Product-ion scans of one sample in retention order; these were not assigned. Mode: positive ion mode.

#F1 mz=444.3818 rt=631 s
| mz | Abundance (%) |
| :-: | :-: |
| 429.170 | 11 |
| 427.328 | 100 |
| 426.498 | 45 |
| 425.448 | 15 |
| 401.168 | 20 |
| 386.208 | 51 |
| 384.256 | 43 |
| 370.253 | 10 |
| 359.407 | 26 |
| 357.432 | 16 |
| 325.279 | 17 |
| 313.327 | 12 |
| 312.353 | 42 |
| 311.345 | 21 |
| 310.267 | 8 |
| 286.286 | 10 |
| 283.208 | 13 |
| 269.046 | 10 |
| 239.754 | 10 |
| 193.129 | 9 |
| 132.169 | 15 |
| 123.148 | 9 |

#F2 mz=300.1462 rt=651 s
| mz | Abundance (%) |
| :-: | :-: |
| 300.146 | 100 |
| 282.244 | 2 |
| 269.267 | 1 |
| 268.266 | 3 |
| 266.184 | 1 |
| 254.302 | 1 |
| 250.070 | 1 |
| 171.198 | 1 |
| 100.923 | 1 |

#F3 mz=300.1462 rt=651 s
| mz | Abundance (%) |
| :-: | :-: |
| 283.347 | 60 |
| 273.309 | 24 |
| 271.195 | 3 |
| 268.307 | 100 |
| 243.230 | 5 |
| 242.252 | 4 |
| 239.882 | 23 |
| 225.274 | 6 |
| 218.126 | 3 |
| 207.240 | 10 |
| 140.115 | 1 |
| 120.128 | 6 |
| 104.075 | 2 |
| 88.096 | 2 |

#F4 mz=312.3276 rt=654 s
| mz | Abundance (%) |
| :-: | :-: |
| 312.363 | 11 |
| 312.328 | 100 |
| 312.299 | 7 |
| 312.263 | 1 |
| 311.295 | 10 |

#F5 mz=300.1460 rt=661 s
| mz | Abundance (%) |
| :-: | :-: |
| 300.146 | 100 |
| 282.242 | 1 |
| 268.265 | 2 |

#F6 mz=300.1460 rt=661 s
| mz | Abundance (%) |
| :-: | :-: |
| 283.355 | 80 |
| 282.353 | 100 |
| 281.297 | 12 |
| 269.247 | 23 |
| 258.754 | 7 |
| 256.262 | 2 |
| 254.246 | 15 |
| 253.269 | 1 |
| 244.070 | 4 |
| 242.182 | 3 |
| 240.269 | 3 |
| 229.228 | 8 |
| 227.200 | 8 |
| 202.167 | 2 |
| 190.162 | 2 |
| 141.126 | 4 |
| 102.035 | 2 |
| 75.086 | 2 |

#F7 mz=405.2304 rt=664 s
| mz | Abundance (%) |
| :-: | :-: |
| 388.477 | 51 |
| 386.849 | 89 |
| 372.447 | 22 |
| 369.436 | 43 |
| 363.334 | 78 |
| 361.361 | 85 |
| 347.081 | 100 |
| 334.349 | 36 |
| 327.115 | 25 |
| 323.284 | 37 |
| 319.970 | 42 |
| 300.955 | 54 |
| 275.089 | 95 |
| 273.158 | 18 |
| 265.183 | 28 |
| 261.261 | 46 |
| 210.952 | 91 |
| 195.017 | 89 |
| 151.138 | 38 |
| 133.133 | 53 |
| 112.091 | 60 |
| 89.016 | 45 |

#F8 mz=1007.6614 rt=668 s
| mz | Abundance (%) |
| :-: | :-: |
| 990.213 | 16 |
| 989.508 | 21 |
| 966.245 | 34 |
| 961.765 | 38 |
| 949.299 | 100 |
| 947.503 | 55 |
| 943.354 | 27 |
| 926.244 | 18 |
| 925.394 | 54 |
| 922.842 | 54 |
| 920.278 | 21 |
| 893.679 | 21 |
| 868.241 | 20 |
| 831.550 | 41 |
| 819.851 | 18 |
| 803.425 | 23 |
| 767.446 | 31 |
| 718.966 | 20 |
| 713.793 | 44 |
| 702.120 | 40 |
| 699.231 | 20 |
| 471.213 | 20 |

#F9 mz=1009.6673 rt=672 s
| mz | Abundance (%) |
| :-: | :-: |
| 992.676 | 100 |
| 973.661 | 22 |
| 965.702 | 40 |
| 964.943 | 47 |
| 935.598 | 34 |
| 928.503 | 23 |
| 927.267 | 35 |
| 925.419 | 31 |
| 924.452 | 55 |
| 914.370 | 43 |
| 842.620 | 71 |
| 838.028 | 35 |
| 733.895 | 32 |
| 714.717 | 23 |
| 695.167 | 32 |
| 666.407 | 27 |
| 660.977 | 49 |
| 639.753 | 60 |
| 633.445 | 67 |
| 616.464 | 48 |
| 473.241 | 30 |
| 371.167 | 29 |

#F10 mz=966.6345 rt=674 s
| mz | Abundance (%) |
| :-: | :-: |
| 949.866 | 18 |
| 944.108 | 12 |
| 931.686 | 76 |
| 922.502 | 21 |
| 908.555 | 20 |
| 906.296 | 40 |
| 905.120 | 27 |
| 893.758 | 15 |
| 892.604 | 27 |
| 885.143 | 45 |
| 884.465 | 100 |
| 881.446 | 66 |
| 841.266 | 46 |
| 795.593 | 14 |
| 764.613 | 25 |
| 760.611 | 54 |
| 706.542 | 29 |
| 674.795 | 14 |
| 639.529 | 41 |
| 633.834 | 34 |
| 544.274 | 44 |
| 237.078 | 16 |

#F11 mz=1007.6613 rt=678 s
| mz | Abundance (%) |
| :-: | :-: |
| 989.604 | 100 |
| 979.788 | 14 |
| 970.876 | 42 |
| 964.206 | 15 |
| 949.300 | 76 |
| 947.604 | 41 |
| 926.556 | 5 |
| 925.283 | 69 |
| 919.817 | 27 |
| 892.483 | 56 |
| 837.463 | 9 |
| 809.794 | 59 |
| 749.511 | 98 |
| 712.437 | 95 |
| 623.559 | 39 |
| 602.451 | 22 |
| 535.264 | 29 |
| 437.270 | 15 |

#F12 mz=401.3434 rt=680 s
| mz | Abundance (%) |
| :-: | :-: |
| 401.346 | 53 |
| 383.333 | 100 |
| 383.292 | 2 |
| 365.323 | 5 |
| 355.340 | 3 |
| 343.237 | 1 |
| 322.989 | 1 |
| 315.272 | 2 |
| 312.301 | 3 |
| 271.207 | 2 |
| 261.978 | 2 |
| 253.197 | 2 |
| 207.212 | 2 |
| 193.197 | 1 |
| 193.124 | 2 |
| 189.129 | 2 |
| 177.130 | 3 |
| 175.112 | 8 |
| 157.103 | 3 |
| 135.079 | 1 |
| 109.103 | 3 |
| 95.086 | 6 |

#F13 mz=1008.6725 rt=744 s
| mz | Abundance (%) |
| :-: | :-: |
| 919.843 | 14 |
| 889.816 | 22 |
| 878.562 | 17 |
| 823.372 | 78 |
| 822.600 | 98 |
| 821.415 | 22 |
| 805.751 | 39 |
| 804.445 | 31 |
| 767.360 | 96 |
| 766.385 | 100 |
| 765.649 | 53 |
| 733.484 | 37 |
| 731.505 | 34 |
| 711.373 | 26 |
| 710.408 | 54 |
| 709.424 | 27 |
| 692.687 | 14 |
| 656.664 | 14 |
| 655.449 | 20 |
| 654.666 | 25 |
| 601.244 | 15 |
| 544.401 | 15 |

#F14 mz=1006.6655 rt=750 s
| mz | Abundance (%) |
| :-: | :-: |
| 925.001 | 6 |
| 921.567 | 8 |
| 896.864 | 6 |
| 877.873 | 7 |
| 821.241 | 46 |
| 820.227 | 23 |
| 803.547 | 28 |
| 765.331 | 100 |
| 764.061 | 17 |
| 747.409 | 15 |
| 731.688 | 6 |
| 710.549 | 7 |
| 709.687 | 8 |
| 708.951 | 76 |
| 691.432 | 17 |
| 675.553 | 5 |
| 655.488 | 5 |
| 653.245 | 21 |
| 635.392 | 10 |
| 599.407 | 12 |
| 543.151 | 5 |
| 292.930 | 6 |

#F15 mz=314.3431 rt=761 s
| mz | Abundance (%) |
| :-: | :-: |
| 297.281 | 17 |
| 296.340 | 100 |
| 286.329 | 12 |
| 268.307 | 7 |
| 258.246 | 6 |
| 256.312 | 2 |
| 255.172 | 4 |
| 254.277 | 4 |
| 240.279 | 1 |
| 239.291 | 8 |
| 213.130 | 4 |
| 206.116 | 6 |
| 203.058 | 3 |
| 183.130 | 1 |
| 182.074 | 3 |
| 152.184 | 6 |
| 149.046 | 1 |
| 129.174 | 4 |
| 123.162 | 2 |
| 80.054 | 1 |

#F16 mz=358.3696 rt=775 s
| mz | Abundance (%) |
| :-: | :-: |
| 317.081 | 96 |
| 314.388 | 28 |
| 297.329 | 100 |
| 296.276 | 72 |
| 284.271 | 98 |
| 266.153 | 85 |
| 265.298 | 34 |
| 145.013 | 35 |
| 134.960 | 81 |
| 106.143 | 63 |

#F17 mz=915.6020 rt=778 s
| mz | Abundance (%) |
| :-: | :-: |
| 910.170 | 100 |
| 897.744 | 61 |
| 896.547 | 32 |
| 869.803 | 28 |
| 859.915 | 24 |
| 856.142 | 31 |
| 830.435 | 55 |
| 806.537 | 34 |
| 803.268 | 53 |
| 801.825 | 16 |
| 786.528 | 25 |
| 772.853 | 53 |
| 771.553 | 36 |
| 715.765 | 21 |
| 667.270 | 34 |
| 649.303 | 50 |
| 639.291 | 31 |
| 631.493 | 40 |
| 609.003 | 13 |
| 587.136 | 10 |
| 510.235 | 15 |
| 307.117 | 8 |

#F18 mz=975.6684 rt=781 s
| mz | Abundance (%) |
| :-: | :-: |
| 957.625 | 51 |
| 947.585 | 36 |
| 945.056 | 43 |
| 939.489 | 100 |
| 919.654 | 44 |
| 919.027 | 42 |
| 917.877 | 68 |
| 916.263 | 32 |
| 915.549 | 78 |
| 908.612 | 73 |
| 888.585 | 39 |
| 881.713 | 33 |
| 788.503 | 33 |
| 758.514 | 37 |
| 754.448 | 65 |
| 688.339 | 33 |
| 677.551 | 77 |
| 639.453 | 38 |
| 615.567 | 26 |
| 548.575 | 61 |
| 515.526 | 67 |
| 453.185 | 42 |

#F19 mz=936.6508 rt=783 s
| mz | Abundance (%) |
| :-: | :-: |
| 901.783 | 23 |
| 894.409 | 15 |
| 854.454 | 21 |
| 851.572 | 23 |
| 806.628 | 15 |
| 805.642 | 14 |
| 789.612 | 15 |
| 751.468 | 62 |
| 750.323 | 59 |
| 749.357 | 36 |
| 733.449 | 29 |
| 732.487 | 20 |
| 695.462 | 17 |
| 694.700 | 44 |
| 693.642 | 15 |
| 660.459 | 35 |
| 659.459 | 100 |
| 658.626 | 15 |
| 657.493 | 24 |
| 637.542 | 61 |
| 629.542 | 13 |
| 259.150 | 22 |

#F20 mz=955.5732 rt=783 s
| mz | Abundance (%) |
| :-: | :-: |
| 935.139 | 50 |
| 925.817 | 18 |
| 920.778 | 20 |
| 911.522 | 16 |
| 908.076 | 16 |
| 899.663 | 29 |
| 898.785 | 15 |
| 895.342 | 26 |
| 873.559 | 35 |
| 836.108 | 20 |
| 811.750 | 13 |
| 793.059 | 14 |
| 742.650 | 13 |
| 737.487 | 16 |
| 695.500 | 100 |
| 694.344 | 28 |
| 682.319 | 12 |
| 677.461 | 98 |
| 655.541 | 15 |
| 577.061 | 14 |
| 459.521 | 19 |
| 348.972 | 13 |

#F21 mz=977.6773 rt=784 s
| mz | Abundance (%) |
| :-: | :-: |
| 977.680 | 78 |
| 959.586 | 24 |
| 933.661 | 15 |
| 929.811 | 22 |
| 917.501 | 13 |
| 895.224 | 100 |
| 892.312 | 60 |
| 859.298 | 11 |
| 857.708 | 32 |
| 827.701 | 38 |
| 759.450 | 23 |
| 717.518 | 51 |
| 713.422 | 34 |
| 698.126 | 44 |
| 691.198 | 10 |
| 685.447 | 72 |
| 673.611 | 33 |
| 671.092 | 26 |
| 640.671 | 8 |
| 617.340 | 52 |
| 387.273 | 8 |
| 227.149 | 16 |

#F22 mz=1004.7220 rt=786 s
| mz | Abundance (%) |
| :-: | :-: |
| 987.724 | 59 |
| 986.817 | 60 |
| 944.469 | 100 |
| 941.072 | 34 |
| 933.135 | 16 |
| 922.366 | 18 |
| 919.470 | 31 |
| 885.214 | 22 |
| 861.300 | 15 |
| 854.544 | 32 |
| 848.715 | 39 |
| 839.272 | 49 |
| 762.704 | 42 |
| 749.360 | 18 |
| 747.353 | 29 |
| 736.871 | 33 |
| 731.453 | 29 |
| 693.483 | 50 |
| 660.524 | 32 |
| 525.543 | 27 |
| 487.296 | 19 |
| 309.348 | 34 |

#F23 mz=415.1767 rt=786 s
| mz | Abundance (%) |
| :-: | :-: |
| 398.356 | 6 |
| 397.296 | 10 |
| 396.388 | 8 |
| 309.143 | 100 |
| 297.097 | 4 |
| 267.200 | 16 |
| 265.134 | 4 |
| 249.079 | 80 |
| 231.178 | 32 |
| 219.093 | 48 |
| 213.097 | 14 |
| 201.099 | 34 |
| 189.155 | 18 |
| 185.094 | 3 |
| 173.132 | 6 |
| 171.143 | 10 |
| 161.114 | 13 |
| 159.033 | 68 |
| 149.072 | 16 |
| 133.044 | 3 |
| 119.090 | 12 |
| 107.025 | 78 |

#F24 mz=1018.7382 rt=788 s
| mz | Abundance (%) |
| :-: | :-: |
| 989.407 | 51 |
| 962.776 | 36 |
| 956.855 | 90 |
| 955.640 | 100 |
| 951.416 | 24 |
| 950.405 | 14 |
| 937.020 | 16 |
| 933.242 | 26 |
| 886.942 | 16 |
| 874.216 | 21 |
| 868.174 | 34 |
| 760.463 | 14 |
| 758.837 | 11 |
| 741.739 | 13 |
| 740.439 | 61 |
| 711.921 | 17 |
| 702.496 | 16 |
| 695.463 | 36 |
| 693.396 | 16 |
| 639.566 | 36 |
| 581.164 | 18 |
| 536.304 | 31 |

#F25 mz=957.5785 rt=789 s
| mz | Abundance (%) |
| :-: | :-: |
| 939.949 | 70 |
| 927.655 | 87 |
| 901.736 | 100 |
| 900.677 | 24 |
| 875.539 | 67 |
| 844.696 | 23 |
| 839.841 | 25 |
| 837.593 | 27 |
| 741.938 | 49 |
| 697.597 | 46 |
| 691.676 | 39 |
| 679.586 | 38 |
| 675.685 | 39 |
| 665.483 | 38 |
| 659.539 | 20 |
| 658.636 | 26 |
| 657.673 | 23 |
| 601.249 | 20 |
| 437.406 | 26 |
| 319.171 | 23 |
| 283.144 | 21 |
| 277.109 | 23 |

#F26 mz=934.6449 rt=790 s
| mz | Abundance (%) |
| :-: | :-: |
| 899.641 | 30 |
| 861.414 | 5 |
| 843.665 | 9 |
| 805.671 | 6 |
| 804.894 | 7 |
| 803.768 | 2 |
| 787.448 | 14 |
| 752.596 | 2 |
| 751.144 | 2 |
| 749.299 | 100 |
| 748.270 | 24 |
| 747.146 | 6 |
| 731.415 | 43 |
| 693.442 | 25 |
| 692.459 | 20 |
| 691.519 | 4 |
| 675.412 | 9 |
| 639.438 | 5 |
| 637.486 | 3 |
| 583.532 | 4 |
| 527.308 | 8 |
| 471.341 | 4 |

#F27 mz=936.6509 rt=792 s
| mz | Abundance (%) |
| :-: | :-: |
| 901.712 | 38 |
| 863.165 | 48 |
| 851.482 | 8 |
| 845.920 | 11 |
| 807.090 | 10 |
| 806.144 | 34 |
| 788.703 | 10 |
| 751.497 | 100 |
| 750.699 | 83 |
| 749.818 | 40 |
| 733.392 | 38 |
| 732.639 | 14 |
| 695.468 | 33 |
| 694.510 | 24 |
| 693.897 | 24 |
| 693.110 | 10 |
| 677.494 | 16 |
| 676.504 | 14 |
| 659.495 | 14 |
| 638.659 | 8 |
| 529.618 | 10 |
| 528.344 | 9 |

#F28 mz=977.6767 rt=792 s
| mz | Abundance (%) |
| :-: | :-: |
| 959.035 | 26 |
| 947.596 | 7 |
| 941.706 | 23 |
| 916.279 | 4 |
| 895.701 | 21 |
| 890.802 | 13 |
| 859.607 | 30 |
| 848.937 | 14 |
| 831.950 | 66 |
| 825.753 | 21 |
| 813.375 | 29 |
| 769.741 | 17 |
| 759.370 | 19 |
| 739.281 | 10 |
| 736.013 | 27 |
| 718.247 | 6 |
| 717.531 | 13 |
| 685.408 | 58 |
| 674.053 | 31 |
| 647.689 | 100 |
| 516.249 | 27 |
| 339.275 | 9 |

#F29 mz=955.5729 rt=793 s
| mz | Abundance (%) |
| :-: | :-: |
| 937.767 | 2 |
| 925.581 | 3 |
| 913.718 | 2 |
| 909.532 | 2 |
| 900.569 | 6 |
| 899.660 | 100 |
| 898.850 | 18 |
| 895.596 | 1 |
| 881.564 | 1 |
| 877.689 | 3 |
| 873.644 | 1 |
| 870.573 | 1 |
| 867.633 | 2 |
| 843.621 | 17 |
| 746.137 | 2 |
| 695.542 | 2 |
| 677.554 | 19 |
| 663.620 | 3 |
| 535.431 | 1 |
| 519.459 | 1 |

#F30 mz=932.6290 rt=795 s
| mz | Abundance (%) |
| :-: | :-: |
| 914.647 | 29 |
| 900.532 | 49 |
| 897.689 | 21 |
| 890.536 | 15 |
| 888.788 | 19 |
| 874.883 | 35 |
| 872.523 | 62 |
| 866.506 | 15 |
| 849.557 | 100 |
| 841.657 | 17 |
| 816.704 | 17 |
| 787.633 | 71 |
| 746.060 | 23 |
| 715.779 | 26 |
| 672.573 | 25 |
| 640.625 | 19 |
| 606.523 | 19 |
| 604.474 | 33 |
| 525.319 | 25 |
| 475.446 | 16 |
| 458.431 | 13 |
| 271.062 | 11 |

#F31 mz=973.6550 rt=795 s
| mz | Abundance (%) |
| :-: | :-: |
| 955.796 | 100 |
| 944.939 | 82 |
| 942.327 | 59 |
| 941.016 | 62 |
| 937.581 | 12 |
| 915.471 | 11 |
| 914.826 | 37 |
| 892.367 | 66 |
| 891.464 | 62 |
| 887.687 | 50 |
| 883.773 | 21 |
| 853.584 | 23 |
| 837.857 | 56 |
| 833.512 | 18 |
| 709.671 | 15 |
| 682.497 | 49 |
| 667.108 | 63 |
| 617.101 | 44 |
| 593.615 | 54 |
| 348.987 | 55 |

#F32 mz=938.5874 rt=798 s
| mz | Abundance (%) |
| :-: | :-: |
| 930.504 | 4 |
| 896.796 | 7 |
| 896.186 | 4 |
| 856.513 | 10 |
| 720.566 | 5 |
| 675.482 | 5 |
| 662.521 | 43 |
| 661.543 | 42 |
| 660.474 | 100 |
| 659.443 | 51 |
| 638.589 | 23 |
| 637.473 | 12 |
| 632.659 | 5 |
| 630.439 | 7 |
| 629.478 | 8 |
| 259.223 | 10 |

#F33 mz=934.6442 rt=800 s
| mz | Abundance (%) |
| :-: | :-: |
| 916.463 | 57 |
| 902.492 | 77 |
| 891.264 | 25 |
| 874.560 | 67 |
| 854.370 | 23 |
| 843.572 | 25 |
| 836.712 | 66 |
| 816.988 | 34 |
| 787.633 | 86 |
| 749.502 | 42 |
| 746.911 | 22 |
| 732.432 | 58 |
| 731.605 | 19 |
| 723.212 | 43 |
| 692.498 | 58 |
| 606.341 | 35 |
| 604.799 | 33 |
| 603.349 | 17 |
| 583.289 | 20 |
| 582.099 | 33 |
| 527.667 | 24 |
| 256.251 | 100 |

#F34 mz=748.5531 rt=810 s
| mz | Abundance (%) |
| :-: | :-: |
| 748.555 | 7 |
| 731.953 | 1 |
| 730.638 | 15 |
| 690.575 | 2 |
| 688.555 | 2 |
| 665.533 | 3 |
| 663.249 | 3 |
| 628.691 | 2 |
| 603.335 | 1 |
| 590.460 | 1 |
| 522.360 | 100 |
| 520.442 | 2 |
| 519.793 | 1 |
| 504.360 | 46 |
| 494.324 | 62 |
| 493.490 | 3 |
| 492.404 | 2 |
| 476.413 | 24 |
| 463.385 | 2 |
| 426.785 | 2 |
| 410.388 | 2 |
| 183.978 | 81 |

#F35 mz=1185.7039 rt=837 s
| mz | Abundance (%) |
| :-: | :-: |
| 1168.983 | 31 |
| 1167.871 | 32 |
| 1159.403 | 27 |
| 1152.390 | 18 |
| 1147.699 | 54 |
| 1128.523 | 31 |
| 1125.383 | 22 |
| 1117.464 | 30 |
| 1103.671 | 100 |
| 1100.607 | 20 |
| 1044.440 | 23 |
| 1042.648 | 46 |
| 1037.656 | 16 |
| 1026.574 | 51 |
| 982.647 | 28 |
| 951.269 | 18 |
| 853.516 | 27 |
| 751.604 | 19 |
| 731.344 | 21 |
| 605.024 | 26 |
| 463.208 | 19 |
| 354.264 | 17 |

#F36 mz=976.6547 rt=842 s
| mz | Abundance (%) |
| :-: | :-: |
| 899.781 | 2 |
| 791.432 | 3 |
| 735.079 | 25 |
| 734.359 | 5 |
| 733.452 | 5 |
| 731.590 | 3 |
| 680.972 | 4 |
| 679.889 | 6 |
| 678.992 | 80 |
| 677.667 | 4 |
| 676.082 | 2 |
| 675.348 | 3 |
| 625.319 | 6 |
| 623.875 | 2 |
| 623.099 | 100 |
| 621.876 | 19 |
| 620.712 | 4 |
| 619.229 | 5 |
| 569.302 | 27 |
| 563.227 | 9 |
| 513.243 | 16 |
| 457.231 | 30 |

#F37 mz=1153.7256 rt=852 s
| mz | Abundance (%) |
| :-: | :-: |
| 1123.455 | 34 |
| 1122.453 | 90 |
| 1095.891 | 91 |
| 1095.278 | 44 |
| 1093.636 | 75 |
| 1071.288 | 92 |
| 1065.587 | 49 |
| 1043.701 | 59 |
| 1012.364 | 48 |
| 988.423 | 27 |
| 950.462 | 27 |
| 921.240 | 24 |
| 910.649 | 38 |
| 875.772 | 35 |
| 848.394 | 75 |
| 843.586 | 34 |
| 825.706 | 100 |
| 800.082 | 32 |
| 797.427 | 62 |
| 791.524 | 44 |
| 686.793 | 32 |
| 682.785 | 49 |

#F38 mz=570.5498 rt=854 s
| mz | Abundance (%) |
| :-: | :-: |
| 553.471 | 13 |
| 552.442 | 6 |
| 514.522 | 3 |
| 496.550 | 20 |
| 489.018 | 3 |
| 412.119 | 3 |
| 371.218 | 4 |
| 328.365 | 12 |
| 283.261 | 3 |
| 272.283 | 100 |
| 268.312 | 4 |
| 254.232 | 18 |
| 225.226 | 46 |
| 207.203 | 8 |
| 177.192 | 4 |
| 172.173 | 4 |
| 153.091 | 3 |
| 149.181 | 9 |
| 135.051 | 10 |
| 125.109 | 2 |
| 123.143 | 6 |
| 121.068 | 2 |

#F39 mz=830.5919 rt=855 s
| mz | Abundance (%) |
| :-: | :-: |
| 813.867 | 17 |
| 812.984 | 23 |
| 812.113 | 21 |
| 800.697 | 26 |
| 786.909 | 16 |
| 771.763 | 37 |
| 770.676 | 23 |
| 748.056 | 15 |
| 744.656 | 29 |
| 743.446 | 53 |
| 741.650 | 27 |
| 725.879 | 15 |
| 724.528 | 15 |
| 667.106 | 18 |
| 645.542 | 88 |
| 602.516 | 15 |
| 571.704 | 92 |
| 570.789 | 100 |
| 569.920 | 21 |
| 524.518 | 29 |
| 520.572 | 16 |
| 505.211 | 14 |

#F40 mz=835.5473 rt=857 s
| mz | Abundance (%) |
| :-: | :-: |
| 817.351 | 2 |
| 728.304 | 1 |
| 605.340 | 2 |
| 592.536 | 6 |
| 570.550 | 31 |
| 555.537 | 1 |
| 456.884 | 1 |
| 324.061 | 1 |
| 309.792 | 1 |
| 305.835 | 1 |
| 305.806 | 1 |
| 285.200 | 1 |
| 272.297 | 3 |
| 266.005 | 100 |
| 258.934 | 1 |
| 225.224 | 2 |
| 195.793 | 1 |
| 168.027 | 25 |
| 160.012 | 1 |
| 132.992 | 1 |
| 122.968 | 1 |
| 120.967 | 10 |

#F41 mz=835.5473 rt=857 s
| mz | Abundance (%) |
| :-: | :-: |
| 821.701 | 1 |
| 818.991 | 1 |
| 817.920 | 2 |
| 798.475 | 1 |
| 776.554 | 1 |
| 748.616 | 3 |
| 737.540 | 14 |
| 690.568 | 15 |
| 650.369 | 3 |
| 611.330 | 1 |
| 593.578 | 1 |
| 592.594 | 7 |
| 570.556 | 44 |
| 569.690 | 1 |
| 545.613 | 2 |
| 265.968 | 100 |

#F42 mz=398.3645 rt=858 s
| mz | Abundance (%) |
| :-: | :-: |
| 381.453 | 3 |
| 380.463 | 10 |
| 363.155 | 1 |
| 362.445 | 2 |
| 340.390 | 6 |
| 339.348 | 5 |
| 338.405 | 100 |
| 330.331 | 2 |
| 321.273 | 1 |
| 312.351 | 34 |
| 309.754 | 2 |
| 292.285 | 4 |
| 272.246 | 7 |
| 271.278 | 12 |
| 255.258 | 2 |
| 223.093 | 2 |
| 111.074 | 1 |
| 87.106 | 5 |

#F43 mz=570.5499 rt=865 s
| mz | Abundance (%) |
| :-: | :-: |
| 553.509 | 13 |
| 552.672 | 8 |
| 496.574 | 15 |
| 487.902 | 2 |
| 371.212 | 3 |
| 272.247 | 100 |
| 271.159 | 3 |
| 268.315 | 5 |
| 254.222 | 24 |
| 253.205 | 3 |
| 225.163 | 53 |
| 207.115 | 5 |
| 186.200 | 4 |
| 184.105 | 3 |
| 172.194 | 2 |
| 163.195 | 3 |
| 151.162 | 4 |
| 149.088 | 3 |
| 137.039 | 5 |
| 135.064 | 10 |
| 123.108 | 7 |
| 121.100 | 6 |

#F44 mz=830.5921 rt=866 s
| mz | Abundance (%) |
| :-: | :-: |
| 812.780 | 19 |
| 811.712 | 32 |
| 772.577 | 33 |
| 771.705 | 45 |
| 769.483 | 36 |
| 762.317 | 24 |
| 745.450 | 15 |
| 743.489 | 54 |
| 736.735 | 16 |
| 714.380 | 22 |
| 689.584 | 28 |
| 685.550 | 18 |
| 658.611 | 13 |
| 645.801 | 55 |
| 631.445 | 23 |
| 571.648 | 100 |
| 570.555 | 52 |
| 501.394 | 14 |
| 499.505 | 30 |
| 460.459 | 19 |
| 283.163 | 22 |
| 266.124 | 13 |

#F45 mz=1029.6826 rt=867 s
| mz | Abundance (%) |
| :-: | :-: |
| 1012.044 | 17 |
| 1009.612 | 15 |
| 997.703 | 9 |
| 988.866 | 27 |
| 986.145 | 31 |
| 984.048 | 19 |
| 971.488 | 27 |
| 969.368 | 43 |
| 961.665 | 19 |
| 947.604 | 100 |
| 944.474 | 45 |
| 927.551 | 18 |
| 881.414 | 26 |
| 785.734 | 14 |
| 776.506 | 11 |
| 773.707 | 17 |
| 762.362 | 20 |
| 744.401 | 7 |
| 737.650 | 30 |
| 717.469 | 7 |
| 674.594 | 15 |
| 640.685 | 14 |

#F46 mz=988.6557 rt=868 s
| mz | Abundance (%) |
| :-: | :-: |
| 971.871 | 2 |
| 930.620 | 2 |
| 928.544 | 2 |
| 903.576 | 2 |
| 803.772 | 2 |
| 803.084 | 6 |
| 747.136 | 26 |
| 746.102 | 7 |
| 731.564 | 4 |
| 693.606 | 6 |
| 691.250 | 38 |
| 690.356 | 26 |
| 689.383 | 7 |
| 675.464 | 2 |
| 635.854 | 2 |
| 635.143 | 100 |
| 633.926 | 19 |
| 632.339 | 5 |
| 581.451 | 24 |
| 563.364 | 7 |
| 525.284 | 19 |
| 469.168 | 36 |

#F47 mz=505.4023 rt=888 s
| mz | Abundance (%) |
| :-: | :-: |
| 496.941 | 20 |
| 488.517 | 100 |
| 487.653 | 82 |
| 473.506 | 11 |
| 469.432 | 12 |
| 447.408 | 16 |
| 445.528 | 27 |
| 443.444 | 6 |
| 436.978 | 6 |
| 431.317 | 8 |
| 421.219 | 6 |
| 411.429 | 10 |
| 377.900 | 6 |
| 331.023 | 7 |
| 329.346 | 16 |
| 327.033 | 11 |
| 319.174 | 6 |
| 311.277 | 5 |
| 269.124 | 6 |
| 267.298 | 10 |
| 140.109 | 6 |
| 113.065 | 7 |

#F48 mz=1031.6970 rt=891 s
| mz | Abundance (%) |
| :-: | :-: |
| 1014.751 | 86 |
| 1013.410 | 35 |
| 1003.057 | 48 |
| 995.529 | 95 |
| 983.615 | 56 |
| 972.635 | 41 |
| 971.698 | 100 |
| 969.151 | 45 |
| 963.461 | 38 |
| 948.972 | 36 |
| 934.745 | 68 |
| 928.131 | 38 |
| 915.593 | 99 |
| 911.361 | 46 |
| 895.455 | 50 |
| 868.773 | 59 |
| 865.611 | 58 |
| 857.794 | 77 |
| 724.606 | 36 |
| 629.096 | 47 |
| 511.263 | 43 |
| 405.205 | 47 |

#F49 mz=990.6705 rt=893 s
| mz | Abundance (%) |
| :-: | :-: |
| 947.164 | 6 |
| 895.121 | 6 |
| 873.812 | 6 |
| 731.420 | 10 |
| 695.459 | 17 |
| 692.669 | 6 |
| 642.536 | 6 |
| 639.410 | 10 |
| 637.273 | 11 |
| 583.333 | 54 |
| 565.215 | 6 |
| 563.234 | 12 |
| 554.772 | 6 |
| 529.044 | 6 |
| 527.265 | 45 |
| 477.822 | 6 |
| 471.204 | 100 |
| 323.954 | 6 |
| 323.152 | 6 |
| 224.141 | 6 |
| 219.175 | 36 |
| 218.149 | 7 |

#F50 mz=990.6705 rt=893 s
| mz | Abundance (%) |
| :-: | :-: |
| 805.657 | 2 |
| 804.957 | 3 |
| 750.119 | 2 |
| 749.037 | 30 |
| 747.845 | 4 |
| 747.152 | 2 |
| 731.457 | 6 |
| 695.412 | 5 |
| 694.290 | 3 |
| 693.160 | 61 |
| 692.021 | 16 |
| 690.880 | 3 |
| 675.458 | 7 |
| 639.470 | 5 |
| 637.854 | 2 |
| 637.095 | 100 |
| 635.507 | 11 |
| 619.312 | 5 |
| 583.365 | 23 |
| 563.281 | 8 |
| 527.319 | 18 |
| 471.228 | 35 |

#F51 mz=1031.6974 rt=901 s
| mz | Abundance (%) |
| :-: | :-: |
| 1014.234 | 36 |
| 1013.600 | 94 |
| 975.454 | 36 |
| 971.478 | 32 |
| 970.382 | 34 |
| 966.076 | 63 |
| 963.610 | 86 |
| 956.731 | 40 |
| 949.803 | 63 |
| 946.213 | 70 |
| 919.355 | 45 |
| 915.619 | 34 |
| 911.445 | 45 |
| 895.531 | 64 |
| 879.576 | 39 |
| 817.049 | 100 |
| 787.566 | 40 |
| 723.468 | 34 |
| 674.216 | 32 |
| 646.589 | 64 |
| 447.258 | 39 |
| 286.805 | 31 |

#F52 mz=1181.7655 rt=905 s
| mz | Abundance (%) |
| :-: | :-: |
| 1165.035 | 54 |
| 1162.697 | 56 |
| 1151.443 | 70 |
| 1123.505 | 58 |
| 1096.601 | 42 |
| 1077.331 | 46 |
| 1068.936 | 31 |
| 1065.684 | 48 |
| 1046.608 | 48 |
| 977.947 | 42 |
| 939.922 | 85 |
| 903.667 | 100 |
| 853.456 | 45 |
| 852.298 | 38 |
| 780.793 | 43 |
| 698.610 | 31 |
| 606.438 | 85 |
| 583.479 | 84 |
| 570.506 | 30 |
| 539.130 | 50 |
| 482.368 | 45 |
| 441.084 | 37 |

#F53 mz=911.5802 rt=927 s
| mz | Abundance (%) |
| :-: | :-: |
| 894.585 | 20 |
| 882.675 | 30 |
| 878.971 | 17 |
| 853.518 | 27 |
| 851.420 | 13 |
| 826.620 | 41 |
| 824.659 | 11 |
| 821.793 | 17 |
| 810.653 | 10 |
| 800.217 | 20 |
| 791.614 | 85 |
| 779.704 | 20 |
| 759.725 | 20 |
| 651.531 | 100 |
| 650.539 | 20 |
| 649.498 | 74 |
| 629.261 | 15 |
| 609.181 | 15 |
| 581.115 | 19 |
| 519.197 | 20 |
| 441.472 | 20 |
| 369.336 | 21 |

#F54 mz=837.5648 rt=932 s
| mz | Abundance (%) |
| :-: | :-: |
| 827.454 | 3 |
| 819.604 | 4 |
| 818.789 | 2 |
| 807.411 | 7 |
| 792.501 | 3 |
| 786.350 | 2 |
| 779.716 | 9 |
| 778.715 | 6 |
| 777.603 | 10 |
| 756.183 | 5 |
| 754.903 | 3 |
| 752.370 | 7 |
| 749.561 | 4 |
| 744.064 | 3 |
| 731.484 | 2 |
| 728.658 | 3 |
| 724.516 | 6 |
| 712.472 | 3 |
| 652.617 | 100 |
| 651.646 | 22 |
| 541.350 | 4 |
| 481.203 | 9 |

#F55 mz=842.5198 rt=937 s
| mz | Abundance (%) |
| :-: | :-: |
| 823.997 | 2 |
| 810.708 | 1 |
| 783.612 | 2 |
| 782.579 | 2 |
| 755.676 | 1 |
| 745.593 | 4 |
| 744.562 | 12 |
| 724.782 | 1 |
| 697.462 | 22 |
| 657.598 | 2 |
| 599.581 | 2 |
| 587.799 | 2 |
| 586.397 | 1 |
| 577.604 | 46 |
| 576.647 | 1 |
| 558.350 | 1 |
| 487.302 | 2 |
| 463.337 | 3 |
| 423.413 | 1 |
| 287.137 | 1 |
| 266.002 | 100 |

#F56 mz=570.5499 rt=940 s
| mz | Abundance (%) |
| :-: | :-: |
| 553.541 | 3 |
| 514.545 | 3 |
| 496.523 | 12 |
| 346.392 | 1 |
| 328.341 | 12 |
| 283.336 | 2 |
| 272.324 | 100 |
| 254.285 | 18 |
| 225.176 | 47 |
| 209.070 | 1 |
| 207.184 | 5 |
| 165.152 | 2 |
| 163.122 | 2 |
| 158.174 | 4 |
| 153.095 | 5 |
| 151.195 | 4 |
| 149.093 | 8 |
| 137.181 | 5 |
| 135.078 | 10 |
| 125.117 | 3 |
| 123.132 | 6 |
| 121.118 | 6 |

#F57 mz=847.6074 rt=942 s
| mz | Abundance (%) |
| :-: | :-: |
| 847.615 | 48 |
| 829.840 | 50 |
| 817.482 | 22 |
| 802.139 | 19 |
| 789.506 | 33 |
| 788.615 | 18 |
| 780.788 | 20 |
| 773.674 | 18 |
| 765.553 | 51 |
| 750.952 | 33 |
| 735.734 | 31 |
| 700.373 | 21 |
| 662.791 | 100 |
| 604.735 | 30 |
| 587.627 | 29 |
| 576.409 | 36 |
| 509.406 | 23 |
| 507.402 | 26 |
| 459.334 | 33 |
| 284.134 | 22 |
| 283.077 | 30 |
| 222.137 | 34 |

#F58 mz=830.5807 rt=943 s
| mz | Abundance (%) |
| :-: | :-: |
| 812.590 | 27 |
| 782.599 | 6 |
| 772.985 | 6 |
| 771.774 | 22 |
| 770.593 | 7 |
| 745.710 | 6 |
| 744.548 | 8 |
| 743.597 | 100 |
| 732.609 | 6 |
| 659.786 | 5 |
| 645.689 | 26 |
| 643.614 | 8 |
| 642.668 | 6 |
| 641.656 | 7 |
| 623.699 | 7 |
| 576.935 | 5 |
| 571.710 | 9 |
| 570.728 | 33 |
| 541.484 | 6 |
| 524.591 | 9 |
| 463.374 | 10 |
| 266.022 | 17 |

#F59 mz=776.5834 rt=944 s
| mz | Abundance (%) |
| :-: | :-: |
| 758.650 | 5 |
| 717.472 | 17 |
| 593.528 | 3 |
| 522.977 | 4 |
| 522.358 | 100 |
| 504.404 | 46 |
| 184.040 | 38 |

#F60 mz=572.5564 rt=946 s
| mz | Abundance (%) |
| :-: | :-: |
| 563.784 | 5 |
| 554.731 | 12 |
| 516.760 | 7 |
| 498.572 | 12 |
| 497.529 | 15 |
| 328.365 | 8 |
| 274.314 | 25 |
| 273.291 | 100 |
| 272.278 | 92 |
| 255.287 | 28 |
| 227.225 | 14 |
| 226.172 | 49 |
| 225.169 | 50 |
| 154.138 | 6 |
| 153.067 | 8 |
| 151.134 | 8 |
| 150.157 | 6 |
| 149.058 | 14 |
| 137.117 | 13 |
| 135.119 | 17 |
| 123.140 | 7 |
| 121.109 | 7 |

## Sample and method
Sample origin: Homo sapiens
Mass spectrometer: LTQ Orbitrap Velos
Treatment: viral protein orf10 plasmid
Material: cells
Time: 48 h
Strain: HEK293T
Dataset: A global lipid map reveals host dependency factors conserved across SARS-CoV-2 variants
